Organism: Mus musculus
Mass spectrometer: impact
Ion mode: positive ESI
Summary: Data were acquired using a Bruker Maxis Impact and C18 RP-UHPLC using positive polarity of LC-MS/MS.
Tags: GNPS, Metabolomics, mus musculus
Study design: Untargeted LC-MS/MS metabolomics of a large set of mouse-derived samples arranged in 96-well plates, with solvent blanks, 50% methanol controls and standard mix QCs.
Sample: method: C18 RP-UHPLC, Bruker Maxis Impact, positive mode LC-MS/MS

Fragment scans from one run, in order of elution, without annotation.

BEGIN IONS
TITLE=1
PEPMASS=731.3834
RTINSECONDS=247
86.0945 5
101.0682 3
110.0686 8
116.0677 16
183.1442 10
187.1395 100
188.1426 12
211.1389 13
215.1331 36
216.1365 4
217.0758 6
223.1498 4
229.1500 4
251.1436 7
316.1421 4
316.1787 5
326.1998 8
364.2261 3
365.1845 4
413.1920 3
431.2025 8
439.2818 3
458.1749 3
478.2675 4
494.2245 6
502.2722 3
530.2678 3
559.2246 3
607.3032 6
608.3049 3
672.3038 4
673.8515 5
674.3535 3
706.3674 3
708.3160 4
731.3841 3
END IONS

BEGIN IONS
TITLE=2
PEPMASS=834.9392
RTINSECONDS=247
120.0776 13
129.0985 6
136.0718 83
169.1291 26
181.0920 52
182.0946 6
197.1225 25
198.1242 6
226.1119 7
229.1488 69
230.1499 8
258.1003 15
264.1266 12
275.0955 16
278.1441 8
280.1579 6
292.1215 100
293.1245 20
310.2057 15
326.1633 8
404.1355 9
421.1610 60
422.1634 13
518.2130 6
617.2776 11
624.8621 32
625.3619 30
625.8632 8
626.3633 6
660.3312 6
686.3843 9
689.3818 11
689.8804 10
730.3600 12
731.3574 7
834.9387 56
END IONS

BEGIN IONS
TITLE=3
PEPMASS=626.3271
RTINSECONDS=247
70.0646 5
120.0778 78
121.0807 7
129.0979 5
141.0982 10
161.1236 5
169.0929 14
199.1016 9
217.1277 35
218.1434 24
219.1436 100
220.1468 15
227.0970 39
228.0991 5
245.1224 21
247.1380 59
248.1415 10
298.1673 6
316.1576 5
318.1729 10
326.1626 30
327.1651 6
345.6860 7
365.2095 28
366.2126 6
374.1617 7
445.2341 7
464.2756 11
467.7433 15
468.2449 11
471.2120 6
473.2274 10
503.2615 11
503.7630 7
623.0170 24
624.0174 7
END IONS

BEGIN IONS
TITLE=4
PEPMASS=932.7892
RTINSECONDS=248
120.0769 15
159.1081 11
187.1025 13
212.1345 12
226.1135 12
231.1652 9
278.1426 11
295.1334 16
295.1688 10
296.1530 13
313.1425 9
323.1628 44
382.1972 10
392.1826 54
393.1839 12
395.2193 21
410.1932 37
411.1973 8
481.2657 9
491.2496 30
509.2567 14
526.2578 16
543.2980 16
637.2839 16
637.7841 9
640.3510 100
641.3545 38
673.3203 17
742.3456 17
742.8489 18
743.3494 11
787.4155 8
889.9241 9
911.4021 11
929.4416 13
930.4446 10
END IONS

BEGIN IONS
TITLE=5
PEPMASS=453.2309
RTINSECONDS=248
70.0644 12
72.0799 10
86.0950 10
101.0686 5
120.0779 100
121.0807 9
130.0611 8
136.0727 6
141.0979 5
143.1140 13
159.0872 7
166.0819 41
167.0846 6
169.0933 8
171.1092 11
183.1080 5
199.1027 34
199.1743 4
200.1048 5
201.1175 6
217.1281 67
218.1311 11
227.0968 65
228.0996 10
242.1423 4
245.1220 47
246.1251 7
268.1584 11
270.1172 5
298.1686 6
315.1388 4
316.1573 5
326.1629 18
374.1610 7
415.2221 5
443.2177 4
END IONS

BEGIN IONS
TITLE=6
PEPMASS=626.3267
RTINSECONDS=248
120.0774 86
121.0808 7
129.0999 6
141.0988 10
169.0926 16
199.1032 11
217.1280 36
218.1432 24
219.1437 100
220.1470 17
227.0967 42
228.1002 5
245.1222 24
247.1373 65
248.1410 11
298.1664 6
316.1585 5
318.1733 10
326.1631 35
327.1654 8
345.6865 9
346.1874 5
365.2095 28
366.2118 7
374.1618 8
445.2328 7
464.2771 12
467.7454 16
468.2455 11
471.2144 8
473.2279 10
503.2614 10
503.7612 6
540.9952 6
623.0167 60
624.0165 16
END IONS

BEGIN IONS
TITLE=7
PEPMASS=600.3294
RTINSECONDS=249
72.0799 5
84.0433 7
86.0948 12
101.0690 12
120.0777 36
129.0990 25
132.0978 22
136.0721 100
137.0757 11
183.1447 37
207.1074 11
211.1385 17
226.1141 7
231.1628 6
235.1003 5
235.1364 6
244.1221 12
249.1535 8
264.1291 7
339.1938 25
350.1277 6
444.2378 6
463.2575 8
478.2191 8
502.2529 7
519.7921 7
520.2841 5
525.7719 6
533.7880 6
568.3145 9
568.8167 7
573.2865 7
582.3108 9
582.8136 8
591.3008 13
592.2979 5
END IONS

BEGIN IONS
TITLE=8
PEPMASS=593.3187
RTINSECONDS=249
277.1482 2
343.1565 100
344.1634 98
345.1681 24
346.1701 3
466.2222 5
467.2278 4
468.2369 19
469.2430 16
470.2511 14
471.2541 3
591.3024 14
593.3184 33
END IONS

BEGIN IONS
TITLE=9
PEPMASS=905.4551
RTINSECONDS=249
171.1088 3
199.1025 6
217.1278 16
227.0968 37
228.0995 4
245.1220 17
246.1254 3
265.1478 8
268.1590 14
298.1679 4
316.1569 3
326.1628 40
327.1660 7
374.1627 2
387.2297 6
415.2228 7
471.2122 16
472.2148 5
473.2260 6
491.2377 100
492.2411 28
493.2419 5
512.2746 2
542.2828 4
570.2785 16
571.2809 6
638.3032 7
639.3058 2
641.3127 7
735.3532 67
736.3568 31
737.3587 7
740.3790 13
741.3829 6
806.3879 5
905.4543 35
END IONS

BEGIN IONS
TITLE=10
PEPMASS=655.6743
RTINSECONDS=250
70.0645 9
72.0802 5
120.0775 100
121.0807 11
129.0987 15
141.0987 15
146.1135 6
169.0928 23
186.1198 8
197.1235 4
199.1027 16
216.0921 5
217.1280 39
218.1298 6
219.1436 95
220.1467 16
227.0972 39
228.0991 5
240.1283 5
244.0871 7
245.1222 19
247.1371 46
248.1409 7
257.1427 7
316.1586 6
318.1717 7
326.1634 21
333.1848 4
374.1608 5
462.2259 4
471.2131 6
473.2278 6
549.6185 6
549.9525 5
550.2857 4
629.3110 4
END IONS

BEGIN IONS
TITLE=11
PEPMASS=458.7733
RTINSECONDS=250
70.0645 18
86.0959 7
110.0687 66
129.0982 3
138.0607 7
155.1123 3
183.1084 6
183.1426 6
200.1347 10
223.1501 19
224.1537 3
229.1483 78
230.1523 13
233.1334 21
234.1342 3
251.1436 22
260.1433 4
261.1285 12
279.1381 13
288.1619 4
302.1514 4
306.1509 3
320.1639 4
321.1965 4
325.1756 4
330.1467 11
337.1933 3
346.2129 5
347.1736 35
348.1714 9
365.1845 100
366.1852 20
374.2075 6
376.1879 5
392.2194 9
450.2705 7
END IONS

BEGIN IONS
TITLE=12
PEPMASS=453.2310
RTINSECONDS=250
70.0639 10
72.0809 8
84.0416 6
84.0799 9
86.0946 8
102.0534 5
110.0675 6
120.0778 100
121.0804 9
129.1006 7
136.0707 32
141.0903 5
143.1135 15
149.0541 7
166.0826 32
169.0936 5
169.1276 10
171.1071 13
197.1233 8
199.1031 34
200.1045 6
217.1270 46
218.1273 6
227.0964 61
228.1006 14
245.1201 40
246.1261 7
249.1518 11
268.1595 12
298.1172 5
316.1558 7
326.1584 17
365.1835 5
374.1614 7
381.7076 6
445.7372 6
END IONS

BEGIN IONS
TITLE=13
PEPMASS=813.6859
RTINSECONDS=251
70.0648 5
86.0948 11
101.0680 7
120.0781 43
129.0996 6
136.0718 10
166.0813 6
173.1232 14
199.1025 23
201.1181 9
226.1134 10
227.0966 81
228.0996 8
233.1588 6
243.1295 5
245.1788 19
261.1530 5
279.1631 18
283.1370 17
311.1300 11
340.1775 49
341.1803 8
354.2047 13
425.2404 6
487.2405 9
505.2533 100
506.2555 24
524.3051 7
537.2192 8
622.3081 7
650.3017 11
730.3943 8
732.4129 9
732.9193 7
781.9438 13
782.4509 10
END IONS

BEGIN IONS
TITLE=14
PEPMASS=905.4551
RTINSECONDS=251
70.0649 5
120.0781 10
136.0715 6
199.1006 9
217.1281 18
226.1133 6
227.0963 39
228.0980 6
244.1227 6
245.1212 17
265.1459 8
268.1577 18
326.1625 47
327.1656 10
387.2296 6
415.2262 7
427.2440 11
471.2120 18
472.2151 6
473.2263 7
491.2389 100
492.2434 30
493.2453 5
542.2805 7
570.2786 16
571.2820 7
638.3184 5
640.3431 5
641.3188 7
735.3530 60
736.3576 32
737.3583 7
740.3807 15
741.3815 7
902.4749 5
905.4540 42
END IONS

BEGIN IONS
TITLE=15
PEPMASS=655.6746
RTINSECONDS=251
70.0638 9
120.0778 100
121.0799 10
129.0989 20
136.0720 5
141.0986 21
146.1154 5
169.0938 16
183.1445 4
186.1183 8
197.1218 5
199.1023 18
216.0926 5
217.1273 30
218.1326 6
219.1431 79
220.1478 16
227.0972 40
228.1031 7
229.1109 4
240.1278 7
244.0861 7
245.1212 19
247.1374 37
248.1388 6
257.1432 6
298.1666 5
316.1585 5
318.1702 6
326.1647 17
333.1837 5
374.1626 5
445.2349 4
471.2121 4
473.2287 5
549.6190 4
END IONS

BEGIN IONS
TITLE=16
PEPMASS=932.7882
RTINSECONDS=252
120.0769 21
159.1078 11
187.1026 15
212.1342 10
226.1129 17
231.1632 10
278.1445 11
295.1334 16
295.1704 10
296.1522 15
313.1439 14
323.1631 39
367.2252 9
382.1967 10
392.1826 55
393.1832 14
394.1976 11
395.2203 19
410.1922 36
411.1963 10
491.2487 33
492.2501 10
509.2601 10
526.2576 20
543.2997 17
637.2826 20
637.7861 11
640.3507 100
641.3535 39
673.3218 17
674.3280 8
742.3496 28
742.8493 21
743.3497 8
889.9181 9
911.3983 8
END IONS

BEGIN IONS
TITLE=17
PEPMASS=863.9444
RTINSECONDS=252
130.0453 2
136.0714 2
147.0727 14
173.1228 3
201.1187 10
212.0974 2
227.0975 4
244.1227 100
245.1248 12
246.1270 2
281.1177 3
299.1270 5
300.1842 13
337.2149 6
357.2046 2
365.2092 9
394.1994 2
412.2084 3
463.2445 4
560.2945 2
576.2994 2
609.3250 6
655.3246 5
663.3295 2
707.3589 3
758.3990 2
776.4114 4
777.4119 2
END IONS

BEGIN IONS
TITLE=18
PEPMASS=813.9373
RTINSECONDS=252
70.0647 9
86.0951 32
101.0693 9
120.0784 58
129.0988 14
136.0726 23
166.0839 11
169.1303 8
173.1227 23
199.1033 36
201.1185 31
226.1113 12
227.0970 99
228.1001 12
233.1213 10
233.1587 11
243.1295 8
245.1810 19
279.1605 17
283.1385 19
340.1793 57
341.1826 11
354.2057 15
392.1831 13
395.2202 10
410.1916 9
470.7699 9
487.2384 11
505.2528 100
506.2584 26
537.2241 8
650.2994 12
730.3908 11
732.9173 11
781.9493 12
782.4440 9
END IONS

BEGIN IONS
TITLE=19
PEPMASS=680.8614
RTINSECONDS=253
70.0646 6
110.0687 9
171.0715 5
183.1446 4
189.0824 9
211.1390 3
217.0763 17
223.1498 4
229.1489 100
230.1520 14
244.0868 2
251.1437 7
316.1426 6
342.2319 2
343.1537 3
364.2249 2
365.1847 4
445.1822 3
461.2763 3
461.7218 2
478.2656 2
494.2231 5
559.2238 4
565.2952 2
593.2907 3
607.3063 5
672.3036 6
673.3058 3
END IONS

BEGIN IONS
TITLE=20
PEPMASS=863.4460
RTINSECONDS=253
86.0951 3
129.0993 6
136.0725 10
147.0728 12
173.1252 2
183.1461 3
201.1188 7
212.0964 3
217.1274 2
227.0970 5
229.1484 3
244.1228 100
245.1239 13
281.1154 4
299.1279 6
300.1830 11
301.1865 3
337.2147 6
365.2098 6
372.2149 3
384.2153 4
385.1675 2
394.2007 3
399.1928 3
412.2086 3
476.2766 4
587.2885 11
589.3594 3
609.3311 5
655.3287 6
656.3304 2
698.3623 3
707.3577 2
776.4147 3
777.4157 2
811.4485 4
END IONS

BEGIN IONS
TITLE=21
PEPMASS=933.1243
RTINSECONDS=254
120.0772 26
159.1080 15
212.1348 13
226.1121 19
229.1484 12
231.1650 16
242.1444 11
244.1235 12
268.1570 11
278.1446 14
295.1344 24
296.1516 19
323.1637 49
367.2275 16
382.2003 10
392.1852 61
393.1900 16
394.1948 12
395.2177 25
410.1952 45
491.2491 38
492.2470 11
509.2610 16
526.2587 26
543.2988 16
637.2836 19
637.7818 12
640.3517 100
641.3453 28
673.3214 19
742.3428 22
742.8511 15
743.3490 11
850.0699 12
911.4005 13
930.4529 11
END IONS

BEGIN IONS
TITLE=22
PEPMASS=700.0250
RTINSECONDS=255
70.0644 6
120.0779 100
121.0813 10
129.0988 10
141.0987 8
169.0928 13
186.1195 5
199.1027 11
217.1280 31
218.1317 5
219.1440 8
227.0969 27
228.0983 4
240.1284 4
243.1278 3
244.0864 5
245.1228 16
247.1381 6
267.1425 74
268.1470 17
295.1370 54
296.1401 12
316.1595 4
318.1730 3
326.1639 15
333.1826 3
374.1622 4
394.2041 13
395.2061 4
445.2342 4
471.2153 4
473.2274 5
629.3121 4
694.8578 16
695.3583 14
695.8606 7
END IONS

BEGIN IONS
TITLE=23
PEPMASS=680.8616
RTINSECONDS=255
70.0646 4
86.0951 2
110.0691 10
120.0773 3
129.0631 3
129.0991 5
136.0736 2
171.0728 4
183.1450 6
189.0814 6
211.1391 3
217.0763 18
218.0793 3
223.1502 3
229.1489 100
230.1520 15
251.1428 8
316.1441 5
343.1539 3
365.1843 4
445.1832 3
461.2723 4
461.7281 2
478.2651 3
494.2254 5
510.2478 2
542.2017 2
559.2258 5
565.2964 2
593.2892 4
607.3057 5
644.3115 2
655.2839 2
672.3061 5
END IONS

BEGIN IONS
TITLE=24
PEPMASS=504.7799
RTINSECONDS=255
70.0646 4
72.0802 4
84.0432 4
86.0952 12
91.0523 2
101.0688 7
119.0467 4
132.0988 7
136.0722 100
137.0757 9
183.1449 40
184.1464 5
211.1387 28
212.1424 4
228.1647 9
230.1467 2
231.1639 3
235.1379 5
242.1438 4
246.1179 3
247.1017 5
249.1532 29
250.1552 5
264.1277 12
277.1474 8
278.1509 2
292.1231 7
311.2011 3
321.1836 2
339.1944 57
340.1987 10
374.1985 5
391.1886 3
474.2608 7
502.2540 18
503.2568 6
END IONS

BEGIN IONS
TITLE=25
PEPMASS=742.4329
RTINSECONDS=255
86.0953 7
120.0776 9
127.0834 19
155.0775 43
183.1448 57
184.1474 6
211.1389 80
212.1414 11
217.1285 8
227.1696 6
231.1643 29
245.1225 11
274.1482 9
284.1333 21
296.2257 6
302.1429 25
324.2202 42
325.2238 9
358.2028 6
370.2044 9
371.2002 15
399.1928 35
400.1953 8
441.2966 100
442.2988 27
443.2991 6
484.2809 27
485.2824 8
512.2740 33
513.2765 12
588.3608 8
597.3610 17
598.3647 8
625.3552 34
626.3575 14
742.4330 57
END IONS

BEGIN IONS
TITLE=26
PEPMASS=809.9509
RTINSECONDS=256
167.0759 17
169.1291 90
170.1329 14
183.1444 41
195.0712 23
197.1231 72
211.1390 37
212.0974 35
213.0815 23
230.1071 82
240.0919 43
241.0765 24
258.1016 100
259.1030 13
310.2041 34
338.1258 42
342.2299 77
343.2328 14
355.1535 25
367.2267 16
409.1994 36
436.2071 19
437.1922 49
454.2169 22
510.7897 17
550.2763 17
559.3142 19
567.2986 27
681.4020 88
681.9042 69
682.4055 41
800.9464 67
801.4442 59
801.9449 37
802.4464 13
809.9498 91
END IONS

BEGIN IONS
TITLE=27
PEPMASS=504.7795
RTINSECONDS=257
70.0645 3
72.0808 3
84.0420 4
86.0947 9
101.0680 6
119.0463 5
132.0997 7
136.0718 100
137.0744 11
183.1441 42
184.1470 7
193.0907 3
204.1342 2
211.1388 23
212.1409 4
228.1633 9
235.1363 3
242.1425 5
246.1176 4
247.1011 6
249.1526 24
250.1551 5
264.1257 10
277.1478 9
292.1210 5
311.1992 4
339.1946 42
340.1968 8
374.1984 4
391.1872 2
405.2033 3
474.2572 5
475.2683 2
502.2525 13
503.2557 4
END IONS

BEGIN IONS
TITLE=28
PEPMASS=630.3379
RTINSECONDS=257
70.0648 4
86.0957 2
110.0685 14
129.0977 2
142.0835 3
183.1449 5
187.1027 31
188.1060 3
211.1373 3
215.0977 10
216.0943 2
223.1499 6
229.1484 100
230.1517 14
244.0870 5
251.1418 7
344.1359 6
365.1855 4
376.1859 3
458.1754 10
461.2621 2
478.2632 2
494.2216 6
543.2604 3
571.2595 8
572.2650 2
607.3065 5
END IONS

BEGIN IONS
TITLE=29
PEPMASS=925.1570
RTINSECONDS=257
86.0953 18
101.0685 22
130.0620 28
132.0996 14
136.0721 18
159.0870 100
183.1442 22
200.1326 16
204.1078 17
211.1382 40
231.1640 30
233.1221 18
261.1174 28
298.1109 28
315.1376 57
341.2098 15
359.2202 18
374.1986 24
414.2029 16
424.1767 18
545.2939 14
625.3198 16
663.3516 16
701.0440 14
743.3962 21
743.7288 22
744.0635 20
848.1025 23
848.4348 42
848.7723 34
849.1083 19
881.1245 21
881.4597 34
881.7944 32
882.1282 17
925.1575 58
END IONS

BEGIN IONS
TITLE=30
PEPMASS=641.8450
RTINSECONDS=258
84.0426 11
86.0953 10
101.0685 20
130.0614 39
132.0773 8
132.0981 11
157.0930 13
159.0874 100
160.0897 12
170.0566 8
183.1087 8
185.0880 12
187.0815 9
200.1320 10
204.1079 14
231.1642 21
238.1128 9
242.1445 11
256.1224 18
270.1168 9
273.1488 12
297.1482 37
298.1112 23
315.1378 22
355.2264 8
356.1840 10
384.1781 68
385.1819 16
410.2297 14
462.7406 10
469.2644 16
497.2592 49
498.2617 13
610.3409 30
611.3426 11
627.3631 9
END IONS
